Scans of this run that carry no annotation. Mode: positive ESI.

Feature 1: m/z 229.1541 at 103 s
**Vs (> 60 %)** 229.152
**M (5–25 %)** 116.073; 204.962; 97.101; 211.135; 211.172; 186.955; 193.120; 193.161; 193.192; 205.975; 183.106; 181.040; 181.957

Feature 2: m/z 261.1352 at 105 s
**Vs (> 60 %)** 130.065; 199.097; 167.111; 225.076
**S (25–60 %)** 225.130

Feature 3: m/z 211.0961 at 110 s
**Vs (> 60 %)** 211.093
**S (25–60 %)** 99.982; 193.080; 149.061; 193.126; 96.088

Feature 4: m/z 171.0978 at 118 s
**Vs (> 60 %)** 171.100
**W (≤ 5 %)** 152.075

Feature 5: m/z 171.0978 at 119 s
**Vs (> 60 %)** 171.100
**M (5–25 %)** 161.996

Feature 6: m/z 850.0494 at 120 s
**Vs (> 60 %)** 807.999
**S (25–60 %)** 850.048; 809.000
**M (5–25 %)** 236.960; 675.994; 635.978; 655.974; 227.930; 245.945; 543.952; 294.029; 388.991; 251.120; 339.954; 489.206; 501.142; 320.908; 175.982; 809.999; 245.917; 247.121; 363.017; 462.225; 584.979; 248.915; 338.972; 675.947; 431.946

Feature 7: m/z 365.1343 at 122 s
**Vs (> 60 %)** 365.134
**M (5–25 %)** 363.155; 329.105; 305.150; 185.080; 291.084; 346.137; 166.082; 346.196; 223.130; 363.181; 165.124; 181.049; 347.170
**W (≤ 5 %)** 248.152; 318.112; 275.135; 237.125; 348.155; 361.015; 331.218

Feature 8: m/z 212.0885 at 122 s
**Vs (> 60 %)** 212.085
**S (25–60 %)** 106.035
**M (5–25 %)** 193.153; 125.980

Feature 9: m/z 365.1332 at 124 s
**Vs (> 60 %)** 365.136
**S (25–60 %)** 363.154
**M (5–25 %)** 182.057; 151.095; 243.097; 173.093; 167.071; 205.138; 271.106; 148.061; 347.167; 326.025; 133.082; 310.138; 255.091; 314.137; 321.114; 363.215; 345.197; 261.154; 303.234; 252.115; 315.174; 337.172; 185.084
**W (≤ 5 %)** 359.204; 304.144

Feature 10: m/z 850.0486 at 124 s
**Vs (> 60 %)** 808.010
**S (25–60 %)** 850.049; 808.995
**M (5–25 %)** 236.961; 389.005; 329.198; 434.953; 675.966; 807.891; 227.009; 232.057; 389.960; 810.043; 431.947; 563.968
**W (≤ 5 %)** 468.195; 233.074; 523.950; 501.021; 254.973; 257.947; 808.931; 234.971; 348.968; 232.914; 429.983; 230.922; 308.993

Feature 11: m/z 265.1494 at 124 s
**Vs (> 60 %)** 265.150
**M (5–25 %)** 161.093; 120.082; 147.077; 237.081; 181.081; 199.034; 215.019; 247.126; 249.163; 159.077; 139.035; 88.948; 131.080; 224.023; 109.098; 218.122
**W (≤ 5 %)** 221.114

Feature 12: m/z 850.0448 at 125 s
**Vs (> 60 %)** 808.001
**S (25–60 %)** 850.049
**M (5–25 %)** 675.973; 809.008; 388.992; 431.952; 299.926; 471.963; 227.932; 166.081; 564.957; 317.935; 810.020; 453.953; 451.947; 543.966; 296.999; 411.933; 607.284
**W (≤ 5 %)** 185.079; 468.226; 236.962; 266.091; 319.919; 583.978; 806.987; 807.425; 251.918

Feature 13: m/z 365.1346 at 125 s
**Vs (> 60 %)** 365.136
**M (5–25 %)** 167.068; 363.170; 165.061; 321.106; 104.046; 317.196; 120.082; 297.163; 166.082; 194.089; 113.070; 247.087; 262.156; 185.076; 342.173; 239.075; 326.342; 223.098; 195.059; 204.123; 159.075; 335.214

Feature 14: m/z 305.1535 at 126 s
**Vs (> 60 %)** 305.156
**M (5–25 %)** 137.061; 118.073; 193.043; 285.114
**W (≤ 5 %)** 245.187; 287.152; 177.854

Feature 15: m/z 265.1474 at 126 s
**Vs (> 60 %)** 265.150
**S (25–60 %)** 160.117; 218.179; 169.104
**M (5–25 %)** 173.123; 107.082; 176.072; 228.065; 248.138; 168.089; 219.136; 259.115; 247.129; 229.116; 218.121; 120.085; 249.161; 263.136

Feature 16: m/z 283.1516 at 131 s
**Vs (> 60 %)** 283.149
**S (25–60 %)** 243.230; 281.194
**M (5–25 %)** 257.253; 178.996; 235.131; 132.100; 265.148; 163.071; 265.244; 281.242; 164.149; 169.194; 183.092; 209.113; 225.112; 264.234; 219.210; 247.020; 187.066; 229.219; 177.160
**W (≤ 5 %)** 137.061; 104.991; 224.991

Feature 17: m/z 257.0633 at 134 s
**Vs (> 60 %)** 179.103; 105.037; 143.106; 255.124; 135.114; 122.109
**S (25–60 %)** 199.007; 157.032

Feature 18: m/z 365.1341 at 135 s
**Vs (> 60 %)** 365.134
**S (25–60 %)** 363.161
**M (5–25 %)** 342.190; 160.987; 151.042; 168.071; 120.080; 306.156; 349.187; 263.069; 230.127; 304.160; 363.223; 360.250; 233.142; 363.128; 167.069; 349.156; 220.052; 313.099
**W (≤ 5 %)** 342.166; 307.116; 363.264; 215.842; 201.121; 104.069

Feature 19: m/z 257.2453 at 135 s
**Vs (> 60 %)** 257.243
**S (25–60 %)** 241.153; 137.061; 239.164; 183.071; 161.095
**M (5–25 %)** 181.163; 109.102; 239.216; 185.039; 225.111; 121.078; 138.064; 255.125

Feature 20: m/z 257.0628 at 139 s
**Vs (> 60 %)** 257.063
**M (5–25 %)** 219.213; 109.101; 121.030; 237.220; 137.059; 200.115; 103.056; 185.157; 223.132; 133.065; 255.252; 175.112; 181.083; 195.217; 125.092; 131.110; 182.168; 215.201; 123.117; 173.154; 128.070; 129.092; 85.063; 162.127; 197.191; 157.120; 239.119

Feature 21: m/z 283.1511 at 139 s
**Vs (> 60 %)** 283.147
**S (25–60 %)** 97.101; 281.113
**M (5–25 %)** 175.093; 175.144; 228.201; 139.119; 193.124; 245.226; 107.084; 183.092; 281.147; 257.035; 99.041; 249.246; 151.038; 219.221; 259.022; 267.155; 247.139; 247.240; 167.081; 260.996; 243.226; 181.157; 225.112; 266.146; 237.112

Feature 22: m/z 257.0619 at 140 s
**Vs (> 60 %)** 257.061
**M (5–25 %)** 159.142; 97.096; 219.210; 179.063; 215.193; 241.151; 221.191; 188.884; 213.179; 153.131; 149.119; 159.071; 188.238
**W (≤ 5 %)** 239.880

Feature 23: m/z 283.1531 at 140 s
**Vs (> 60 %)** 283.151
**M (5–25 %)** 252.132; 281.132; 251.152; 114.101; 101.059; 139.078; 261.043; 111.083; 243.224; 247.242; 263.157; 177.050; 226.217; 123.079; 281.244; 279.776; 171.120; 263.147
**W (≤ 5 %)** 281.184; 225.216

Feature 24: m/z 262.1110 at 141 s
**Vs (> 60 %)** 262.107
**S (25–60 %)** 116.073
**M (5–25 %)** 243.127; 95.087; 150.077; 238.136; 105.066; 211.145; 224.106; 232.089; 99.040; 213.000; 225.061

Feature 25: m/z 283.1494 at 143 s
**Vs (> 60 %)** 283.153
**S (25–60 %)** 265.143
**M (5–25 %)** 281.132; 225.219; 131.048; 257.240; 223.210; 238.218; 267.159; 97.067; 185.137; 265.258; 248.248; 281.208; 261.059; 281.252
**W (≤ 5 %)** 84.088; 223.089; 243.227; 265.107; 109.107; 161.094

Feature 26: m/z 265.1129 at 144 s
**Vs (> 60 %)** 265.112
**S (25–60 %)** 249.106
**M (5–25 %)** 99.039; 157.065; 215.071; 249.144; 113.063; 206.093; 187.085; 215.021; 205.123; 238.146; 152.034
**W (≤ 5 %)** 101.056; 199.124; 247.130

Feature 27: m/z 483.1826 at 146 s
**Vs (> 60 %)** 483.190; 481.256
**M (5–25 %)** 137.055; 181.047; 161.059; 335.083; 241.019; 107.083; 291.010; 185.079; 321.042; 227.089; 315.123; 319.165; 184.072; 221.079; 241.127; 368.207; 295.146; 81.070; 478.874; 307.149; 306.089
**W (≤ 5 %)** 295.112; 464.226; 201.140; 383.210; 243.020

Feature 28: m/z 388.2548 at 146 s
**Vs (> 60 %)** 371.219
**S (25–60 %)** 207.132; 133.087
**M (5–25 %)** 177.108; 372.222; 189.113; 147.072; 153.093; 208.135; 97.027; 88.034; 255.140; 135.113; 95.081; 119.078; 225.137; 284.171; 288.919; 175.068; 203.131; 386.188; 207.096; 227.154; 371.183; 175.107; 239.113; 386.147; 271.190

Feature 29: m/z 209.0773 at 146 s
**Vs (> 60 %)** 209.076
**M (5–25 %)** 149.059; 161.099; 133.106; 184.967; 191.086; 85.064; 175.102; 150.056

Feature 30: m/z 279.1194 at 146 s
**Vs (> 60 %)** 279.119
**S (25–60 %)** 207.045; 155.082; 185.091; 192.100
**M (5–25 %)** 243.158; 243.116; 233.133; 251.078; 273.124; 235.992; 261.145; 231.207; 234.991; 261.076; 86.095; 277.137

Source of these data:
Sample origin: Homo sapiens
Mass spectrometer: maXis
Preparation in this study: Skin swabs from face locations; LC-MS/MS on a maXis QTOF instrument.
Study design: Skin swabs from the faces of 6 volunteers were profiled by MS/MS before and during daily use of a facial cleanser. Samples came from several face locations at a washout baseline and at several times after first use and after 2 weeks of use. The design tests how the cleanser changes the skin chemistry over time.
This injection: time: day 1, 0 hours after first use; treatment: Colgate facial cleanser; material: facial skin swab
Data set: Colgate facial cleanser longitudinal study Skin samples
